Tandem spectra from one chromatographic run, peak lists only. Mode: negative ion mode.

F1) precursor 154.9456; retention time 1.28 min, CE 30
[(72.991,0.01); (154.946,1.00)]

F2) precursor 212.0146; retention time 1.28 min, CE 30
[(92.049,0.31); (134.026,0.06); (136.042,0.24); (141.000,0.36); (146.096,0.52); (148.111,1.00); (156.011,0.23)]

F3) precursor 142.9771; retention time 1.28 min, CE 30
[(98.129,0.30); (142.977,1.00)]

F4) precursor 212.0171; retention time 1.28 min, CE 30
[(92.049,0.30); (134.026,0.05); (136.042,0.20); (141.000,0.27); (146.096,0.45); (148.111,1.00); (156.011,0.21)]

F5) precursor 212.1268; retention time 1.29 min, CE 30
[(92.049,0.30); (134.026,0.07); (136.042,0.26); (141.000,0.29); (146.096,0.47); (148.111,1.00); (156.011,0.26)]

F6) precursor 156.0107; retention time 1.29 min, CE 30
[(78.972,0.02); (79.979,0.01); (92.049,0.43); (152.001,0.01); (156.011,1.00)]

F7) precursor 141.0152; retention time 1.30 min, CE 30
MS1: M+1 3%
[(92.900,0.56); (94.108,0.52); (107.588,0.68); (132.808,0.60); (141.019,1.00)]

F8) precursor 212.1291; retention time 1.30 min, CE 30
[(92.049,0.33); (134.027,0.05); (136.042,0.20); (141.000,0.30); (146.096,0.45); (148.111,1.00); (156.011,0.23)]

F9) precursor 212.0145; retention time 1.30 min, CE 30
[(92.049,0.34); (134.026,0.06); (136.042,0.26); (141.000,0.38); (146.096,0.48); (148.111,1.00); (156.011,0.23); (212.011,0.05)]

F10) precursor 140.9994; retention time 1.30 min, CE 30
[(74.034,1.00); (117.662,0.89)]

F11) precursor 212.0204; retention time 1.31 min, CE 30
[(92.049,0.31); (134.027,0.05); (136.042,0.21); (141.000,0.37); (146.096,0.46); (148.111,1.00); (156.011,0.20); (212.024,0.09)]

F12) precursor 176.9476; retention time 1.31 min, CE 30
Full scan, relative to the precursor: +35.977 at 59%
[(94.979,0.10); (156.941,1.00); (158.937,0.10); (176.947,0.18)]

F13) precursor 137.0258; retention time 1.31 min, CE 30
[(76.969,0.19); (79.993,0.09); (94.979,1.00)]

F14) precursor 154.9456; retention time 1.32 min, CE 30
[(72.991,0.01); (154.946,1.00)]

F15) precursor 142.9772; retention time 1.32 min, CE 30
[(109.844,0.52); (130.144,0.41); (142.978,1.00)]

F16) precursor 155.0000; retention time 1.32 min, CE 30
[(72.991,1.00)]

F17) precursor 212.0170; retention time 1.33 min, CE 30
[(92.049,0.33); (134.026,0.05); (136.042,0.20); (141.000,0.29); (146.096,0.47); (148.111,1.00); (156.011,0.24)]

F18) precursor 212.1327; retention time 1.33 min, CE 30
[(92.049,0.33); (134.026,0.07); (136.042,0.25); (141.000,0.32); (146.096,0.50); (148.111,1.00); (156.010,0.20); (212.137,0.07)]

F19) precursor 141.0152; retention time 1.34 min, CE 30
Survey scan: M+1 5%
[(112.398,1.00); (141.019,0.95)]

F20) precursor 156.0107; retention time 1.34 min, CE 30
[(78.972,0.02); (79.979,0.02); (92.049,0.48); (156.011,1.00)]

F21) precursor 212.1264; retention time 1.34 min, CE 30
[(92.049,0.33); (134.026,0.05); (136.042,0.25); (141.000,0.32); (146.096,0.49); (148.111,1.00); (156.011,0.23); (212.123,0.09)]

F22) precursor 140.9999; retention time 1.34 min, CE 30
[(98.207,1.00); (116.852,0.89)]

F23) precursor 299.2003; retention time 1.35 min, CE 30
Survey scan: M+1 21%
[(174.990,0.01); (197.014,0.01); (217.002,0.03); (299.200,1.00)]

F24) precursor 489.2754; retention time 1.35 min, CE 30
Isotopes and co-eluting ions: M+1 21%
[(283.109,1.00); (489.275,0.03)]

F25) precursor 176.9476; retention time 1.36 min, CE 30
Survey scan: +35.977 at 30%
[(94.979,0.11); (156.941,1.00); (158.937,0.10); (176.948,0.17)]

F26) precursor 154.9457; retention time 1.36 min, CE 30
[(115.911,0.01); (154.946,1.00)]

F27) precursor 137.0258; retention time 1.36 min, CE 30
[(71.732,0.10); (72.746,0.07); (76.968,0.28); (94.979,1.00); (110.809,0.09); (112.459,0.08)]

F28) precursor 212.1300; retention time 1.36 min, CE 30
[(92.049,0.31); (134.026,0.06); (136.042,0.24); (141.000,0.40); (146.096,0.48); (148.111,1.00); (156.011,0.22); (212.132,0.06)]

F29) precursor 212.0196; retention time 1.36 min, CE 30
[(92.049,0.35); (134.026,0.07); (136.042,0.25); (141.000,0.34); (146.096,0.47); (148.111,1.00); (156.011,0.25)]

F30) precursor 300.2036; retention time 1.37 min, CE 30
[(75.049,0.01); (75.054,0.01); (197.929,0.01); (300.204,1.00)]

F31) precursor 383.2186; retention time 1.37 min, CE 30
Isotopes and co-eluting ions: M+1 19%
[(179.824,0.03); (203.045,0.03); (203.178,0.03); (254.904,0.03); (257.226,0.27); (299.202,0.06); (301.216,1.00); (358.892,0.03); (383.219,0.17)]

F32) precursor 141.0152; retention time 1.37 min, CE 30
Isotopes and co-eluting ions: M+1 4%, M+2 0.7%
[(71.073,0.99); (123.391,0.83); (141.019,1.00)]

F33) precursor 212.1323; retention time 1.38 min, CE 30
[(92.049,0.27); (134.027,0.05); (136.042,0.24); (141.000,0.32); (146.096,0.48); (148.111,1.00); (156.011,0.21)]

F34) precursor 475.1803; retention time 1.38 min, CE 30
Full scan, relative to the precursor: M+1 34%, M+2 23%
[(154.946,0.80); (172.956,1.00); (174.953,0.04); (201.205,0.02); (202.980,0.02); (257.227,0.04); (299.202,0.12); (301.216,0.42); (392.851,0.03); (423.478,0.02)]

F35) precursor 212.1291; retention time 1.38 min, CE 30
[(92.049,0.35); (134.026,0.07); (136.042,0.24); (141.000,0.38); (146.096,0.51); (148.111,1.00); (156.011,0.20)]

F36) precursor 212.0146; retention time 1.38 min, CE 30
[(92.049,0.34); (134.027,0.06); (136.042,0.24); (141.000,0.35); (146.096,0.48); (148.111,1.00); (156.011,0.22)]

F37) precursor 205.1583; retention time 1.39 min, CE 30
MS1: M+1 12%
[(196.737,0.01); (205.158,1.00)]

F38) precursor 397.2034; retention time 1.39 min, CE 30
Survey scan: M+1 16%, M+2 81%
[(80.658,0.03); (82.641,0.03); (93.776,0.03); (117.426,0.04); (257.226,0.17); (299.200,1.00); (301.215,0.70)]

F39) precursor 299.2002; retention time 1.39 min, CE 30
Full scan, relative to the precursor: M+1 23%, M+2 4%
[(197.044,0.01); (299.200,1.00)]

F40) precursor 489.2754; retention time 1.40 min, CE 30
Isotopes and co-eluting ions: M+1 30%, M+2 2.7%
[(283.109,1.00); (489.274,0.03)]

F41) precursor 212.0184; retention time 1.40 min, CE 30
[(92.049,0.28); (134.026,0.06); (136.042,0.20); (141.000,0.38); (146.096,0.48); (148.111,1.00); (156.011,0.22)]

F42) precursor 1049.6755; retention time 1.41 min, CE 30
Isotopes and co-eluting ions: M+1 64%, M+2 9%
[(78.957,0.03); (196.821,0.05); (224.067,0.08); (242.078,0.03); (255.232,1.00); (480.307,0.95); (554.343,0.04)]

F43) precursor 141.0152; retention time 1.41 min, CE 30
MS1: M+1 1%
[(82.773,0.62); (122.134,0.90); (123.173,0.69); (130.862,0.77); (141.019,1.00)]

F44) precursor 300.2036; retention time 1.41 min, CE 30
[(75.050,0.01); (94.038,0.01); (159.163,0.01); (183.804,0.01); (225.859,0.01); (234.232,0.01); (255.229,0.01); (267.084,0.01); (283.150,0.01); (300.204,1.00)]

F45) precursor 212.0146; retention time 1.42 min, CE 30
[(92.049,0.31); (134.026,0.05); (136.042,0.25); (141.000,0.32); (146.096,0.46); (148.111,1.00); (156.011,0.22); (212.012,0.08)]

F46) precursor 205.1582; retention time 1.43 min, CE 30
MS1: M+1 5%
[(205.158,1.00); (205.204,0.01)]

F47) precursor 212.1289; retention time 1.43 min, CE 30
[(92.049,0.31); (134.026,0.06); (136.042,0.24); (141.000,0.33); (146.096,0.46); (148.111,1.00); (156.011,0.23)]

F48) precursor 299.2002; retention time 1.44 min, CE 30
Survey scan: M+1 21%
[(83.977,0.01); (87.926,0.01); (185.044,0.01); (217.001,0.01); (299.200,1.00)]

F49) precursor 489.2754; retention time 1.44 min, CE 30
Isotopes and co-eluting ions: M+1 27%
[(283.109,1.00); (489.271,0.04)]

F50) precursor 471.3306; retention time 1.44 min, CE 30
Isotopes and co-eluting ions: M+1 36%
[(71.012,0.10); (72.991,0.07); (75.007,0.37); (85.028,0.19); (87.007,0.06); (113.023,0.16); (203.949,0.02); (298.812,0.02); (471.331,1.00)]

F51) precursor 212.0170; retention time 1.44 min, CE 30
[(92.049,0.32); (134.026,0.05); (136.042,0.25); (141.000,0.34); (146.096,0.56); (148.111,1.00); (156.011,0.24)]

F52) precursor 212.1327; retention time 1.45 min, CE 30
[(92.049,0.31); (136.042,0.23); (141.000,0.33); (146.096,0.53); (148.111,1.00); (156.011,0.22)]

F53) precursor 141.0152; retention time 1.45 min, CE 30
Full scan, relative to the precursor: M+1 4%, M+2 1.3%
[(141.019,1.00)]

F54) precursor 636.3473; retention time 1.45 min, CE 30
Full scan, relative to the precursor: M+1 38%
[(87.880,0.02); (141.015,1.00); (201.219,0.02); (232.889,0.02); (255.231,0.04); (290.286,0.02); (453.800,0.03); (480.306,0.03); (483.189,0.02); (492.084,0.02); (558.079,0.03)]

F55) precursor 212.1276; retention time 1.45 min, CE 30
[(92.049,0.31); (136.042,0.27); (141.000,0.39); (146.096,0.52); (148.111,1.00); (156.011,0.25)]

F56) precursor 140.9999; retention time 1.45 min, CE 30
[(119.795,1.00)]

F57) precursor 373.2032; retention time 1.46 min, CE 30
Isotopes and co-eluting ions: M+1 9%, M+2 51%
[(152.872,0.02); (277.216,1.00); (331.267,0.09)]

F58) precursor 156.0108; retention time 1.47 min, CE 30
[(78.972,0.02); (79.980,0.02); (92.049,0.47); (156.011,1.00)]

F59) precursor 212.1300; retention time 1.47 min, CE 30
[(92.049,0.31); (134.026,0.06); (136.042,0.23); (141.000,0.34); (146.096,0.51); (148.111,1.00); (156.011,0.23)]

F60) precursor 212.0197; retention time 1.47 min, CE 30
[(92.049,0.31); (134.026,0.06); (136.042,0.22); (141.000,0.35); (146.096,0.48); (148.111,1.00); (156.011,0.20)]

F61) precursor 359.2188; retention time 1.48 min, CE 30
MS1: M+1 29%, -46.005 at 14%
[(176.928,0.03); (194.938,0.06); (201.215,0.03); (277.181,0.03); (277.216,1.00); (294.899,0.03); (359.220,0.11)]

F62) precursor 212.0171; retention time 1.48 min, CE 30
[(92.049,0.32); (136.042,0.23); (141.000,0.31); (146.096,0.45); (148.111,1.00); (156.011,0.22)]

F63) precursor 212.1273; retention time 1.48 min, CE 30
[(92.049,0.31); (134.026,0.06); (136.042,0.22); (141.000,0.33); (146.096,0.46); (148.111,1.00); (156.011,0.21)]

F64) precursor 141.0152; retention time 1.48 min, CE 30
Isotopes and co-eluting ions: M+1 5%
[(73.036,0.50); (91.393,0.46); (141.019,1.00)]

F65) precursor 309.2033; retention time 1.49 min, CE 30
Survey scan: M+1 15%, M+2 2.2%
[(227.200,1.00); (309.204,0.15)]

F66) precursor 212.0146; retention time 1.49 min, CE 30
[(92.049,0.29); (134.027,0.05); (136.042,0.23); (141.000,0.33); (146.096,0.48); (148.111,1.00); (156.011,0.22)]

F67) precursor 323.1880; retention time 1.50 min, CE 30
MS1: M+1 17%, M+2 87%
[(227.200,1.00)]

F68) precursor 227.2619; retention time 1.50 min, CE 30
[(227.132,0.01); (227.158,0.01); (227.200,1.00); (227.244,0.01); (227.254,0.01)]

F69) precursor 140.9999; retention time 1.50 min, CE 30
[(141.019,1.00)]

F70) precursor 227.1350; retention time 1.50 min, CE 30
[(227.131,0.01); (227.200,1.00); (227.243,0.01); (227.254,0.01)]

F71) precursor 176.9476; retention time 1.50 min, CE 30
[(94.979,0.07); (156.941,1.00); (158.937,0.08); (176.947,0.19)]

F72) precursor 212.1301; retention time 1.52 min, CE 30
[(92.049,0.34); (134.026,0.06); (136.042,0.25); (141.000,0.33); (146.096,0.54); (148.111,1.00); (156.011,0.23)]

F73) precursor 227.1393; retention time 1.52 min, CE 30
[(227.131,0.01); (227.200,1.00); (227.244,0.01); (227.254,0.01)]

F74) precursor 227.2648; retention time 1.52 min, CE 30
[(227.134,0.01); (227.145,0.01); (227.200,1.00); (227.253,0.01)]

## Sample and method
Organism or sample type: Homo sapiens
Acquired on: Thermo Q Exactive Plus Orbitrap
Material: jejunum lumen supernatant
Method: CSH, negative mode
Time: time point 17
Sample: factor: Time point 17
Study: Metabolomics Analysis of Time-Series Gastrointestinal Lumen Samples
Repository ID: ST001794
